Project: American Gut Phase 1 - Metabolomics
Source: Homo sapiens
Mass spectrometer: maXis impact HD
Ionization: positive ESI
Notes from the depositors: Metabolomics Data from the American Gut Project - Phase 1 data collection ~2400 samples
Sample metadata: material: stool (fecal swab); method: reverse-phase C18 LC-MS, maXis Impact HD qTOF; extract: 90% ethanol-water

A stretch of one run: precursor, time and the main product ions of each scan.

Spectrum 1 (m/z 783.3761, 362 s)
121.1022 131
159.1189 95
171.1357 331
229.1422 100
385.1767 94
482.2997 91
541.3101 88
543.2914 143
602.3322 101
603.3043 97
603.3387 97
661.3588 208
663.3262 117
721.3870 195
723.3738 299
724.3508 190
741.3583 91
779.4013 88
779.5139 159
780.3926 100
781.3992 999
783.3795 801

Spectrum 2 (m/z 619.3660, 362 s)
212.9144 111
227.9276 107
244.9254 82
245.9378 169
247.9321 82
269.9386 120
274.9343 97
287.9487 106
289.9433 126
311.9495 111
329.9592 105
331.9531 192
391.9779 104
393.9702 274
413.9729 95
415.9784 98
455.9896 191
475.9878 181
477.9867 244
540.0051 564
558.0158 150
619.3660 999

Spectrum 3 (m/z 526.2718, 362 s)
79.0551 58
89.0573 85
105.0683 51
119.0818 63
123.1148 58
133.0986 68
135.1190 51
147.1147 173
161.1317 67
203.1787 999
204.1794 112
343.2231 55
345.2012 73
403.2380 59
405.2235 335
463.2672 130
464.2668 59
465.2447 632
466.2489 157
523.2870 193
524.2940 80
526.2700 731

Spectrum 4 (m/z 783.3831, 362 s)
124.0825 71
133.0863 76
159.1156 67
171.1409 120
199.1487 90
229.1450 103
481.2907 82
483.2679 175
541.3156 108
543.3204 102
601.3514 97
603.3105 110
661.3543 99
662.3633 69
663.3353 137
721.3788 310
722.3845 140
723.3672 184
779.5021 109
781.3938 772
781.4722 87
783.3788 999

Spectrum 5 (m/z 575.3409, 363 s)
121.0638 17
124.0829 13
131.0660 17
133.0625 16
133.0868 79
148.1241 15
177.1117 23
193.0479 23
197.1093 13
199.1273 15
221.1344 38
228.1215 14
232.1295 14
291.1916 13
309.8334 14
460.9254 14
503.5529 15
572.3519 14
572.8465 16
573.3248 27
573.3940 17
575.3408 999

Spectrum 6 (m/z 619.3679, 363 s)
227.9259 158
228.9109 137
229.9216 164
245.9368 254
246.9207 156
247.9331 172
267.9406 178
269.9351 200
274.9316 206
289.9416 228
290.9265 172
331.9518 179
351.9598 230
393.9675 348
413.9750 212
455.9879 329
475.9919 315
477.9893 226
540.0071 782
541.0110 132
558.0137 232
619.3673 999

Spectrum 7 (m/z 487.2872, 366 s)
85.1020 11
89.0609 10
102.0656 13
121.0648 13
133.0827 25
145.1027 17
165.1641 12
187.1438 16
210.1170 10
253.1348 14
286.1207 11
291.2284 10
296.2138 11
297.1676 10
306.2381 12
329.2372 10
343.0832 12
363.1499 10
371.0720 14
372.8746 15
485.3076 28
487.2889 999

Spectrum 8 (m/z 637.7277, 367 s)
85.0985 178
89.0585 955
121.0633 267
124.0782 191
127.1464 178
133.0850 892
134.0895 153
144.0770 140
166.0904 233
177.1109 406
188.1030 243
210.1168 161
221.1357 430
247.2053 287
276.1543 154
291.2283 292
451.2290 143
632.0513 256
634.3905 319
635.4044 610
636.0693 236
637.7231 999

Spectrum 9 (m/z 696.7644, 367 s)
89.0594 459
129.0661 303
133.0848 950
175.0962 189
177.1111 392
199.0937 200
199.1522 218
221.1368 428
247.2041 493
255.2111 283
291.2306 330
451.2239 192
457.2545 192
495.2542 242
517.2916 303
577.3004 404
635.3438 265
637.3228 999
638.3210 278
694.7789 472
695.1088 631
696.7599 563

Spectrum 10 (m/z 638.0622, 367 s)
85.1002 247
87.0426 185
89.0584 766
121.0628 150
127.1459 163
133.0849 897
166.0893 323
177.1114 601
210.1144 154
221.1384 320
227.1976 337
247.2055 309
265.1631 174
276.1586 146
291.2289 207
451.2334 141
631.0656 168
632.3942 231
635.3961 246
636.0723 318
636.4086 405
638.0596 999

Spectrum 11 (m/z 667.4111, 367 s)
87.0426 211
89.0582 441
133.0860 999
144.0741 187
149.0944 155
155.0960 154
166.0887 245
177.1125 453
188.1006 288
221.1392 299
227.1998 150
291.2321 281
407.2051 240
451.2300 312
495.2571 122
657.3674 137
660.0800 193
661.7420 136
664.4449 140
665.4235 294
665.7468 211
667.4117 905

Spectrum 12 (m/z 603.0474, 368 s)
80.0532 178
85.1005 295
87.0421 197
89.0584 833
102.0664 201
121.0629 372
124.0792 369
127.1469 186
131.0714 128
133.0850 999
146.0934 204
155.0985 154
165.0895 161
177.1120 710
199.1237 198
221.1371 383
227.1981 221
243.1517 156
247.2054 211
291.2335 242
407.2025 131
451.2318 142

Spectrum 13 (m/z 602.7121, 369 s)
80.0537 161
85.1000 288
87.0428 234
89.0583 999
102.0669 237
121.0637 277
124.0801 234
127.1480 170
133.0844 994
146.0920 144
155.0998 339
165.0899 228
177.1112 690
199.1237 156
221.1375 463
227.2003 190
247.2059 208
265.1600 161
289.6945 124
291.2326 246
407.2032 145
451.2318 148

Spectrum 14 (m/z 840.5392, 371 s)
133.0862 14
227.2001 27
228.2040 20
639.3593 22
836.5845 17
837.5063 57
838.0049 39
838.5049 23
840.5388 999

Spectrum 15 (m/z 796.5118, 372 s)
133.0841 13
227.2008 18
228.2026 16
595.3290 29
792.5601 19
793.4802 43
793.9837 30
794.4840 16
796.5126 999

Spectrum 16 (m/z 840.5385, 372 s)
227.1995 29
228.2032 20
639.3536 25
836.5883 17
837.5089 22
838.0091 18
838.4980 13
840.5384 999

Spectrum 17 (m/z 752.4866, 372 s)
133.0844 16
227.1997 16
228.2048 15
551.3043 27
749.4551 22
749.9529 19
752.4869 999

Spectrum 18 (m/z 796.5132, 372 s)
227.1993 17
228.2041 18
595.3282 23
792.5564 20
796.5129 999

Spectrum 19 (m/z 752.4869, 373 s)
227.1993 22
551.3048 35
752.4865 999

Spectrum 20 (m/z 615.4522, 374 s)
89.0586 47
133.0852 51
177.1116 33
227.2004 999
228.2039 164
597.4220 180
598.4265 61
615.4512 193

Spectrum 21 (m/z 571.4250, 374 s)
89.0590 50
133.0854 49
177.1111 27
227.2003 999
228.2035 157
553.3953 148
554.3979 48
571.4251 79

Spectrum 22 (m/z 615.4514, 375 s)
89.0588 45
133.0851 55
177.1115 31
227.1999 999
228.2035 163
597.4217 149
598.4247 58
615.4507 180

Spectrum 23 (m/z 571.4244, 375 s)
89.0587 34
133.0849 43
177.1114 20
227.2000 999
228.2037 154
553.3945 137
554.3987 41
571.4250 85

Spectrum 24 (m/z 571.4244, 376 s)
89.0589 40
133.0852 41
177.1120 23
227.2001 999
228.2035 156
553.3945 129
554.4001 40
571.4263 86

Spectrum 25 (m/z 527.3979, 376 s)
89.0590 28
133.0852 34
227.2001 999
228.2039 151
509.3690 133
510.3727 45
527.3973 45

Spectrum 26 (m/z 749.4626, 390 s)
121.0645 49
133.0862 54
134.0841 45
166.0904 39
171.1393 42
173.1364 40
221.1389 40
227.1989 112
243.1455 34
268.1270 35
309.2215 53
325.2735 37
693.3730 35
719.9242 37
745.5089 45
745.9531 62
746.4587 56
746.5096 44
746.9667 40
747.4475 144
747.5147 39
749.4677 999

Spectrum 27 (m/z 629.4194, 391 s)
89.0587 47
133.0848 105
155.0943 27
161.1179 27
168.1096 28
173.1299 34
177.1090 43
205.1065 32
227.1975 32
271.1565 27
310.2812 29
327.2789 27
329.2462 46
347.2031 36
389.2755 41
546.4001 26
620.4075 26
626.4204 53
626.8721 34
626.9126 47
627.4072 44
629.4225 999

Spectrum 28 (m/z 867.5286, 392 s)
89.0578 47
124.1213 24
133.0833 33
134.1205 27
227.1986 174
228.2041 31
242.2859 46
243.1144 26
261.2211 23
309.1914 29
624.6719 24
669.3589 26
676.4021 28
807.4139 27
810.4167 45
821.5171 23
863.5258 133
863.5770 131
864.5549 92
865.5428 90
866.0032 25
867.5313 999

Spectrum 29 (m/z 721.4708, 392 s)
177.1055 44
185.1299 49
283.2392 82
425.2585 42
483.3162 87
485.3034 63
543.3340 56
603.3444 66
605.3287 84
643.3721 76
644.3563 43
663.3659 179
664.3745 104
665.3494 241
666.3564 71
717.4771 98
718.4794 215
718.9493 47
719.4413 207
719.4917 354
719.9259 110
721.4713 999

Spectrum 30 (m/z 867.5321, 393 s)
177.1113 16
227.1989 114
228.2044 39
295.2309 18
325.2733 30
566.3404 15
626.8439 16
626.9048 15
669.3723 17
749.3702 22
794.3617 16
806.4475 20
807.4487 16
821.5264 18
830.5141 17
836.0244 17
863.5554 66
864.5399 44
865.0007 45
865.4726 24
865.5463 75
867.5324 999

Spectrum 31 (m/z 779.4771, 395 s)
89.0569 9
133.0848 16
177.1124 5
200.1622 5
205.1031 5
227.2000 67
228.2039 29
325.2743 10
543.3239 6
579.3115 6
645.3392 6
663.3726 5
723.3976 10
733.4672 14
753.4321 6
775.5286 42
775.9680 7
776.3342 6
776.4247 6
776.5237 32
777.4905 43
779.4780 999

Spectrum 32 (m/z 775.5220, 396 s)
89.0575 60
133.0862 70
177.1080 27
227.1996 999
228.2032 154
271.2256 22
527.3106 25
530.3861 22
579.3022 29
758.5033 22
771.5016 22
773.4752 24
775.5245 219

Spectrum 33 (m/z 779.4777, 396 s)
87.0420 21
89.0580 14
121.0985 19
131.0712 11
133.0870 23
167.1028 11
178.1215 11
227.1996 54
228.2052 45
241.1852 11
307.2735 12
325.2731 26
579.2971 11
603.3575 13
724.3881 14
772.5255 13
775.5213 51
776.4874 20
776.5171 25
777.4741 32
777.5216 23
779.4778 999

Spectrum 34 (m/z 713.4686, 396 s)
133.0828 48
174.1290 21
177.1093 39
205.1050 37
227.2001 999
228.2033 111
229.2096 26
253.2123 29
255.2381 21
307.2600 33
325.2712 132
326.2803 40
359.2799 30
655.3665 21
685.4735 42
710.4038 41
710.4572 28
711.3895 21
713.4583 41

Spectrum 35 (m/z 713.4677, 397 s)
89.0565 24
133.0850 79
149.1312 23
151.1079 25
227.1991 999
228.2047 193
249.1316 31
255.2366 22
293.1596 29
325.2757 127
326.2708 45
403.3020 31
535.3448 25
685.4875 28
695.5146 36
696.4874 29
709.4335 23
709.9431 27
710.3952 56
711.4203 87
711.9285 25
713.4641 29

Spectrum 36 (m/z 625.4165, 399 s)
89.0585 23
227.1992 427
227.9262 20
228.2031 57
243.9386 23
247.9301 37
269.9354 28
289.9431 33
290.9237 21
325.2742 29
331.9560 25
351.9575 21
393.9691 45
413.9727 22
415.9694 21
455.9857 34
475.9943 29
477.9951 37
540.0024 68
558.0161 37
622.0290 999
623.0328 257

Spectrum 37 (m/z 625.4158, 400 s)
89.0581 27
227.1998 618
227.9249 38
228.2024 85
229.9215 35
245.9356 29
246.9206 42
247.9314 25
267.9412 28
289.9470 28
331.9572 31
351.9619 43
393.9698 48
413.9790 28
455.9868 35
475.9916 25
477.9933 34
540.0039 86
541.0115 30
558.0178 35
622.0283 999
623.0308 269

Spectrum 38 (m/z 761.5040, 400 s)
87.0445 24
89.0593 31
102.0688 11
121.1016 12
133.0847 23
177.1106 13
184.0699 12
227.1973 20
309.2840 16
325.2712 17
326.2780 21
463.2533 15
526.3260 11
585.3442 15
586.3364 21
645.3611 13
645.4640 12
705.3818 30
757.5715 13
757.9481 12
759.4504 13
761.5047 999

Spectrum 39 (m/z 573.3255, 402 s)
89.0578 26
95.0821 16
105.0720 18
133.0858 46
135.1143 21
161.1290 23
166.0946 19
227.2080 22
255.2308 164
256.2393 21
331.2655 18
347.1257 19
501.2988 97
502.3151 17
503.3089 21
553.4461 20
566.3703 27
570.3589 37
570.4572 21
570.8219 17
571.3529 34
573.3249 999

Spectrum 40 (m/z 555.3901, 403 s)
133.0849 33
227.1993 999
228.2027 128
255.2318 87
257.2293 23
509.3705 24
553.2971 25
553.3376 34
555.3918 96

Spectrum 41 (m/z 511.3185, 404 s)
89.0585 78
133.0837 51
177.1117 49
210.1167 22
227.2002 999
228.2031 173
229.2033 20
255.2325 628
256.2347 139
465.3426 23
500.8318 24
509.3029 24
511.3192 688

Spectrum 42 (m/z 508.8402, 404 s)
87.0434 23
89.0569 62
133.0840 95
137.1335 26
144.0770 22
155.0986 21
177.1095 50
210.1236 26
211.2045 20
227.1996 999
228.2030 143
255.2321 669
256.2350 108
465.3435 33
500.3295 47
506.3202 31
507.2932 45
508.8365 94

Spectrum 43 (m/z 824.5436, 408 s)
255.2307 21
256.2354 18
595.3304 23
820.5939 20
824.5439 999

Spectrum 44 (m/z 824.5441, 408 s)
255.2308 20
256.2359 18
595.3301 25
820.5890 18
821.5909 12
824.5437 999

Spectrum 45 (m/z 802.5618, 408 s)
89.0585 57
133.0852 71
177.1122 36
255.2316 999
256.2345 183
387.3090 21
802.5642 65

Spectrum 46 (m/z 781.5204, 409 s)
779.5145 999
781.5214 110

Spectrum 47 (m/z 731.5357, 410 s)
89.0588 49
133.0850 63
177.1116 27
255.2316 999
256.2350 176
507.2773 28
713.5055 102
714.5094 34
731.5345 293

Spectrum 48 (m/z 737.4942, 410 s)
735.4879 999
737.4940 105

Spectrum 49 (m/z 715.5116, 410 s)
89.0588 55
133.0849 61
177.1118 39
255.2315 999
256.2349 182
257.2376 21
713.5054 120

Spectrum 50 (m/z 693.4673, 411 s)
691.4614 999
693.4673 104

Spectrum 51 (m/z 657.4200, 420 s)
89.0587 41
141.0930 18
197.0754 13
199.1312 113
200.1367 20
215.1266 61
227.2031 32
228.2070 20
255.2297 16
285.1273 16
287.1527 18
331.1769 28
331.2102 17
339.2499 40
403.1930 49
417.2112 23
431.2253 26
459.2607 13
503.2871 92
519.2787 191
520.2827 25
657.4200 999

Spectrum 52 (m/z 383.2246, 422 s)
81.0685 276
87.0417 368
109.1036 322
121.0560 345
123.1167 310
135.1190 241
167.1440 333
177.0054 253
199.1704 356
205.1857 299
221.2778 264
281.1760 264
291.0512 287
326.1080 253
334.2751 287
381.2505 999
381.2902 345
381.3181 287

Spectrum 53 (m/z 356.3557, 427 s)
86.0607 42
99.0623 41
111.1129 50
142.1163 47
165.1624 45
169.1602 45
171.1681 59
213.2021 41
226.2144 48
237.2205 51
266.1526 53
313.2917 60
314.3015 48
321.2074 63
321.3178 60
331.3007 170
332.3055 73
338.3427 999
339.3474 95
349.3440 51
354.3214 104
356.3560 54

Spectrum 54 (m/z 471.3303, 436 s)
84.0799 71
109.1049 57
123.1154 61
137.1301 63
158.9305 59
171.0637 80
171.1180 47
200.1385 49
297.2559 53
307.1060 53
307.2642 133
308.1103 71
319.1240 67
355.2778 65
440.2304 75
453.3251 57
457.9024 47
465.2932 88
467.0591 47
468.5492 57
469.3198 114
471.3275 999

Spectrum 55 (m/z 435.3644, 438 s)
80.9474 149
89.0570 417
98.0992 108
98.9833 999
107.0832 160
133.0887 185
139.1504 129
177.1093 288
193.1949 185
197.2234 154
225.2067 185
239.1449 293
241.2546 134
317.2479 123
356.2875 144
375.2873 232
377.2669 988
378.2535 154
415.4228 139
429.2739 165
433.2926 98
435.3679 386

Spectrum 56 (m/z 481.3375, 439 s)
85.0993 23
87.0441 30
89.0583 185
102.0656 21
109.0970 39
131.0717 23
133.0845 219
134.0893 32
175.0961 24
177.1089 141
221.1352 37
239.2346 38
283.2621 999
284.2672 213
309.1900 21
479.3358 87

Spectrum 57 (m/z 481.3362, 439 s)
87.0446 40
89.0576 143
131.0697 27
133.0846 200
155.0987 25
177.1105 93
221.1371 68
283.2625 999
284.2645 167
285.2736 22
479.3409 24

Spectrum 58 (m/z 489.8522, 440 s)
83.0835 28
87.0426 22
89.0579 73
95.0851 41
133.0851 72
177.1191 26
221.1365 31
239.2348 58
240.2371 23
255.2346 23
283.2628 999
284.2675 175
285.2776 25
333.1884 26
485.2989 26
488.3003 48

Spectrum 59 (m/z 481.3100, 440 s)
87.0441 18
89.0588 191
133.0847 215
155.0982 39
175.0970 19
177.1121 101
178.1164 18
199.1248 24
239.2359 47
283.2635 831
284.2666 169
470.3147 17
481.3072 999

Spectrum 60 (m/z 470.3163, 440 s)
81.0693 46
89.0575 90
95.0861 32
133.0840 44
144.0749 27
166.0871 44
177.1127 32
210.1135 44
221.1341 38
239.2368 65
283.2635 999
284.2670 219
285.2724 30
351.2051 27
467.5380 22
470.3152 89

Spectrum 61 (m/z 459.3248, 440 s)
81.0699 23
85.1003 25
87.0430 46
89.0585 323
95.0841 48
123.1167 33
133.0854 277
137.1324 24
155.0958 48
175.0967 25
177.1110 158
178.1174 20
199.1309 26
221.1404 90
239.2380 52
255.1600 22
283.2635 999
284.2639 205
285.2685 37
310.3125 23
457.3511 46

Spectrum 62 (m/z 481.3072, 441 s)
81.0689 11
87.0420 16
89.0588 76
133.0853 97
171.1409 10
177.1111 52
221.1370 14
239.2366 33
240.2376 10
283.2624 489
284.2640 112
285.2679 16
309.1899 11
478.8172 11
479.3368 13
481.3071 999

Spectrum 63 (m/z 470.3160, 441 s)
89.0597 26
95.0849 76
99.1126 26
133.0847 37
144.0750 40
166.0889 24
188.1032 54
210.1188 22
221.1383 22
239.2361 116
265.1709 22
283.2621 999
284.2648 143
333.1895 24
351.2092 30
377.2096 24
470.3153 47
